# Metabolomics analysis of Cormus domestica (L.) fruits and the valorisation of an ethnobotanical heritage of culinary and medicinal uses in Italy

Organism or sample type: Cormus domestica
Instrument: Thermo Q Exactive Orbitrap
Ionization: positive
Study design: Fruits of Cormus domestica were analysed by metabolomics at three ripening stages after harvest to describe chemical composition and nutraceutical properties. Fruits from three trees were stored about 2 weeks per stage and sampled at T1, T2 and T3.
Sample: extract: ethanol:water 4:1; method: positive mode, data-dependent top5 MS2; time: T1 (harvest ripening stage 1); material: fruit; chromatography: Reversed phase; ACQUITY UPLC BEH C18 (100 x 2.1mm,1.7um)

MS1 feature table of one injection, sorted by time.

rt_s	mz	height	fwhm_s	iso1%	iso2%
128	161.969	1.5e6	125	-	-
128	139.018	8.7e5	126	-	-
130	187.008	1.1e6	130	-	-
130	153.054	5.5e5	3	-	-
130	328.139	5.3e5	16	-	-
131	172.977	2.5e6	121	-	-
131	155.034	1.3e6	18	-	-
131	339.069	1.0e6	11	16	-
131	334.113	8.3e5	11	-	-
131	167.963	8.1e5	125	-	-
132	141.958	4.4e6	127	-	-
132	159.969	1.9e6	125	-	-
132	174.052	1.5e6	9	-	-
133	134.060	2.0e6	10	-	-
133	106.065	6.0e5	10	-	-
135	289.126	9.7e5	29	-	-
135	191.972	8.1e5	132	-	-
135	153.055	5.3e5	19	-	-
136	149.961	3.1e6	117	-	-
138	181.987	1.7e6	125	-	-
138	315.105	5.5e5	22	-	-
139	113.964	1.6e6	123	-	-
139	311.074	1.4e6	10	-	-
139	143.959	1.3e6	126	-	-
140	121.007	1.1e6	124	-	-
141	116.986	4.5e6	32	-	-
142	215.089	1.2e6	15	-	-
142	183.062	7.6e5	15	-	-
145	197.078	5.9e5	15	-	-
146	271.029	6.0e5	11	-	-
146	269.979	5.3e5	10	-	-
147	187.046	7.7e5	11	-	-
147	245.099	6.4e5	14	-	-
147	185.035	5.9e5	9	-	-
148	339.105	5.5e6	6	15	-
148	137.060	3.2e6	9	8	-
148	89.023	2.2e6	11	-	-
148	334.149	8.5e5	6	-	-
148	71.013	6.5e5	11	-	-
148	378.024	6.1e5	9	-	-
